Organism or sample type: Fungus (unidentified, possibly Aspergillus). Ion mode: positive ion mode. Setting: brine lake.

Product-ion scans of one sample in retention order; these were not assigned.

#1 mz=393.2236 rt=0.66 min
strong (>30%): 309.181 355.187
medium (5-30%): 307.165 310.185 311.160 339.191 356.190 357.202 373.197 375.211
weak (<5%): 330.093 337.176 358.205

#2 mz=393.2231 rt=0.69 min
strong (>30%): 309.181 355.187
medium (5-30%): 307.166 310.184 311.161 339.191 356.190 357.202 373.198 375.213
weak (<5%): 263.175 311.195 358.204

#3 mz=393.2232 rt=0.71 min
strong (>30%): 309.181 355.187 357.202
medium (5-30%): 307.165 310.184 311.160 339.192 356.190 373.197 375.212
weak (<5%): 263.177 311.195 340.195 358.205

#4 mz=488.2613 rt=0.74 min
strong (>30%): 291.171 309.182 351.167 369.177 370.180 404.218 434.228 452.239 453.243
medium (5-30%): 242.186 261.160 262.163 286.141 289.155 292.174 310.128 310.186 319.165 323.172 326.207 337.175 338.177 339.156 341.182 352.170 353.174 369.141 371.182 405.221 435.232 470.249 471.253 484.241 485.242 486.246 488.260

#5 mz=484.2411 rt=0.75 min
strong (>30%): 351.167 369.177 484.241
medium (5-30%): 261.159 286.139 291.170 309.181 323.172 337.177 341.183 352.170 369.141 370.180 404.219 434.229 452.239
weak (<5%): 242.112 251.140 254.161 281.150 289.154 326.207 333.156 339.156 398.193 466.230 482.226

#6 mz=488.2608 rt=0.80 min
strong (>30%): 309.182 369.177 404.219 434.229 452.240
medium (5-30%): 261.160 262.164 286.140 289.154 291.172 292.174 310.128 310.186 319.165 323.172 326.207 327.193 333.156 337.176 338.178 339.157 351.167 352.170 370.181 405.222 435.234 453.243 454.247 470.250 484.241 485.244 488.262
weak (<5%): 312.157 341.183 471.254 486.259

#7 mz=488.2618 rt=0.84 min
strong (>30%): 309.181 404.218 434.230 452.240 453.243
medium (5-30%): 261.160 289.155 291.171 292.174 310.185 319.166 326.207 337.176 339.157 351.167 369.179 370.181 405.222 435.232 454.246 470.250 484.240 485.242 488.262
weak (<5%): 262.163 290.160 310.128 312.155 327.190 338.177 340.156 341.181 352.171 406.226

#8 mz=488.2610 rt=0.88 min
strong (>30%): 309.181 404.219 434.229 452.240 453.243
medium (5-30%): 261.160 262.164 289.155 291.171 310.185 312.158 319.166 326.207 327.193 337.176 339.156 369.178 405.221 435.233 470.249 488.261
weak (<5%): 248.148 290.160 291.133 292.173 321.143 338.179 340.155 351.166 355.187 370.180 406.224 416.220 436.235 454.245 484.242

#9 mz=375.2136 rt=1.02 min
strong (>30%): 293.150 309.181 341.171
medium (5-30%): 281.075 294.151 307.164 310.139 310.184 323.161 339.192 341.196 342.173 355.186 357.200 359.181 373.190 373.246
weak (<5%): 259.076 263.150 263.175 276.147 283.167 314.154 337.195 341.661 349.216 354.164 356.180 358.178 360.171 360.188 372.153 372.193 372.243 373.171 373.216

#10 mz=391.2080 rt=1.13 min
strong (>30%): 307.166 309.181 355.187
medium (5-30%): 263.176 308.169 310.184 337.176 339.192 356.190 357.202 373.198 375.212
weak (<5%): 258.134 271.165 311.197 321.181 391.207

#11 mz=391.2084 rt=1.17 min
strong (>30%): 307.166 309.181 355.187
medium (5-30%): 308.169 310.184 337.176 339.192 356.190 357.202 373.197
weak (<5%): 263.175 271.166 375.213 391.207

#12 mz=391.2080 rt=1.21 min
strong (>30%): 307.166 309.181 355.187
medium (5-30%): 308.169 310.184 337.177 339.191 356.190 357.202 373.197 391.208
weak (<5%): 271.166 375.212

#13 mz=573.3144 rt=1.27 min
strong (>30%): 279.171 297.182 307.166 315.191 325.176 343.187 519.282
medium (5-30%): 249.161 251.176 277.155 280.174 287.197 289.156 298.117 298.184 308.169 310.176 312.192 316.193 326.179 331.163 333.202 340.187 344.190 361.197 407.230 408.232 428.216 489.271 490.276 501.271 520.285 522.255 537.295 555.306 571.288

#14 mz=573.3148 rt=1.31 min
strong (>30%): 279.170 297.181 307.166 315.192 325.176 343.187 489.272 519.282
medium (5-30%): 249.160 251.176 277.155 280.174 289.155 298.185 308.169 310.177 312.192 326.179 331.159 333.202 344.189 361.197 404.218 407.229 408.231 421.248 428.214 490.274 501.272 520.285 555.303
weak (<5%): 287.197 316.195 362.200 374.206 537.291

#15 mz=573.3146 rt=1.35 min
strong (>30%): 279.171 297.181 307.166 315.192 325.176 343.187 489.271 519.282
medium (5-30%): 249.160 251.176 269.187 277.155 280.174 289.155 298.116 298.184 308.169 316.195 326.179 333.201 344.190 361.198 407.230 421.245 428.215 490.274 501.272 520.285 537.292 555.305
weak (<5%): 261.123 287.198 310.177 312.192 331.162 571.283

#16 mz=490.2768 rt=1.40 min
strong (>30%): 263.176 291.171 309.181 311.197 339.192 404.218 406.234 434.229 452.240
medium (5-30%): 248.149 261.161 264.178 265.191 289.155 292.174 293.186 310.185 312.200 319.166 321.182 326.208 327.192 329.208 337.176 339.156 340.195 347.218 357.202 405.222 407.237 435.232 436.244 453.243 454.252 470.250 488.260

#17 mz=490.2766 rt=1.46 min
strong (>30%): 263.176 291.171 309.181 311.197 339.192 404.218 406.234 434.229 452.240
medium (5-30%): 248.149 261.160 264.179 265.191 289.155 292.174 293.186 310.185 312.200 319.165 321.181 326.208 329.207 337.176 339.155 340.195 347.218 357.202 405.221 407.237 435.232 436.244 453.243 470.250 488.260
weak (<5%): 327.192 454.251

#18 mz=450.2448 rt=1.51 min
strong (>30%): 253.119 261.124 269.150 366.203 378.202 396.213
medium (5-30%): 249.123 251.139 254.122 270.153 279.134 283.129 287.161 297.145 298.176 301.139 315.155 338.172 364.186 367.206 379.206 397.216 414.224 432.233
weak (<5%): 262.128 288.192 319.150 348.190 386.228 394.196

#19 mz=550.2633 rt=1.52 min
strong (>30%): 304.104 322.115 407.204 417.188 435.199 550.263
medium (5-30%): 288.192 294.120 305.107 323.118 389.193 408.206 418.191 436.202
weak (<5%): 263.139 390.197 437.205 548.246 548.273

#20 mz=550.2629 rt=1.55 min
strong (>30%): 304.104 322.115 407.204 417.188 435.199 550.262
medium (5-30%): 288.192 294.120 323.117 389.194 390.196 408.207 418.192 436.202 548.248
weak (<5%): 305.107 327.166 437.203 532.251

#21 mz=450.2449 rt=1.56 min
strong (>30%): 253.119 366.203 378.203 396.213
medium (5-30%): 249.124 251.139 261.124 269.150 279.134 283.129 287.161 288.193 297.145 298.176 301.140 367.206 379.206 397.216 414.224 432.234
weak (<5%): 254.122 262.127 315.155 319.150 332.197 364.186 386.229

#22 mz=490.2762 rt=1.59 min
strong (>30%): 263.176 291.171 309.181 311.197 404.218 406.234 434.229 452.240
medium (5-30%): 248.150 261.160 263.139 264.179 265.192 289.155 292.173 293.186 310.186 312.200 319.165 321.181 326.207 329.207 337.176 339.155 339.192 340.194 347.218 357.202 405.221 407.236 435.232 436.244 453.242 454.253 470.250
weak (<5%): 488.260

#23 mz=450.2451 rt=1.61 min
strong (>30%): 253.119 366.203 378.203 396.213
medium (5-30%): 249.124 251.139 254.122 261.124 269.150 279.134 283.129 287.161 297.144 301.140 367.205 379.206 397.217 414.224
weak (<5%): 267.134 287.139 288.193 298.177 315.156 348.191 364.189 386.228 415.228 432.234 448.219

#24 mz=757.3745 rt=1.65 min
strong (>30%): 757.375
medium (5-30%): 411.188 524.272 573.288 638.315
weak (<5%): 282.145 286.140 324.156 327.166 332.145 340.188 347.193 383.191 393.176 412.191 437.240 496.276 506.261 525.275 526.279 555.278 574.284 620.305 621.291 639.312 670.342 671.340 739.363 740.351 741.352 753.387 754.323 754.375 755.255 755.359 755.395

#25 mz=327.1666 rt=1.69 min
strong (>30%): 253.154 279.148 279.177 306.181 324.168 325.155 325.188
medium (5-30%): 239.769 246.146 252.171 267.040 271.164 279.132 280.162 281.127 282.184 283.165 289.171 290.102 296.209 305.163 308.162 309.107 309.180 310.187 311.192 312.203 324.193

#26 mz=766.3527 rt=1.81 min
strong (>30%): 682.309 712.321 730.331 766.353
medium (5-30%): 405.166 567.246 597.256 604.298 615.267 683.312 713.323 731.334 732.336 748.341 749.344
weak (<5%): 441.234 714.326

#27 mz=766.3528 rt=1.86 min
strong (>30%): 682.309 712.320 730.331 731.333 766.352
medium (5-30%): 405.166 567.245 597.257 604.298 615.267 683.313 713.323 714.324 732.336 748.341 749.345
weak (<5%): 406.168 441.233 468.213 486.225 616.271 684.315 750.345

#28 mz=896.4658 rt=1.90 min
strong (>30%): 896.466
medium (5-30%): 474.210 684.348 685.351
weak (<5%): 475.213 656.352 686.353

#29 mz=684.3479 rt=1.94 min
strong (>30%): 327.166 472.241 682.342 682.378 684.348
medium (5-30%): 284.125 285.127 302.135 310.140 326.207 328.169 357.177 360.193 397.208 415.180 415.218 438.202 439.207 440.251 455.215 468.215 473.244 474.209 477.194 504.280 529.260 566.233 567.276 569.288 648.276 649.283 656.356 680.283 680.320 681.322 681.355

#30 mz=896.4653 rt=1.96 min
strong (>30%): 896.465
medium (5-30%): 474.210 684.348 685.351
weak (<5%): 475.213 656.352 686.353

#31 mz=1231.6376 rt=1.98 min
strong (>30%): 1231.638
medium (5-30%): 866.501 867.504
weak (<5%): 366.142 569.293 635.304 751.436 767.357 868.509 896.464 897.466 898.468 1069.582 1070.583

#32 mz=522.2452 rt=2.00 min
strong (>30%): 343.165 438.203 468.213 486.224 487.227
medium (5-30%): 264.123 295.144 323.139 325.155 344.169 360.192 371.160 439.206 469.216 504.234
weak (<5%): 282.134 296.148 326.158 339.155 353.149 361.176 488.230

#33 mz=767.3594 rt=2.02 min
strong (>30%): 324.156 522.220 569.294 635.304
medium (5-30%): 296.124 296.161 325.159 393.177 409.245 437.239 494.225 523.223 552.267 570.297 607.309 608.313 636.307
weak (<5%): 340.187 438.243 455.250 472.241 524.225 551.283 571.298

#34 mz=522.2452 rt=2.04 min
strong (>30%): 343.166 438.203 468.213 486.224 487.227
medium (5-30%): 264.123 295.144 323.139 325.155 344.169 353.149 360.192 371.160 439.206 469.216 504.234
weak (<5%): 282.134 296.147 326.158 339.155 361.176 372.163

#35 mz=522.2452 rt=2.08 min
strong (>30%): 343.165 438.203 468.213 486.224
medium (5-30%): 264.123 295.144 323.139 325.155 344.169 353.150 360.191 371.160 439.206 469.216 487.227 504.234
weak (<5%): 282.133 296.148 326.158 339.155 361.176 488.229

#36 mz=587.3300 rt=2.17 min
strong (>30%): 503.287 533.297 551.308 552.310
medium (5-30%): 289.155 291.171 309.181 319.165 351.203 388.223 408.248 418.233 425.275 436.244 504.213 504.290 534.300 552.235 569.318 587.328
weak (<5%): 249.086 261.160 310.212 312.192 330.202 334.175 337.176 353.180 355.185 379.197 419.237 437.248 454.254 553.313 570.322

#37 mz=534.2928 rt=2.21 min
strong (>30%): 326.208
medium (5-30%): 294.182 295.184 322.177 327.210 391.234 392.236 419.229 420.232 534.292

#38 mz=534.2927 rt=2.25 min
strong (>30%): 326.208 391.234
medium (5-30%): 294.181 322.176 327.211 392.237 419.229 420.232
weak (<5%): 295.184 534.292

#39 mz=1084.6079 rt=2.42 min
strong (>30%): 534.293 556.275
medium (5-30%): 326.207 535.296 557.278

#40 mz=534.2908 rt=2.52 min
strong (>30%): 326.208
medium (5-30%): 294.181 322.176 327.211 391.234 392.237 419.229 420.232 534.292
weak (<5%): 295.184
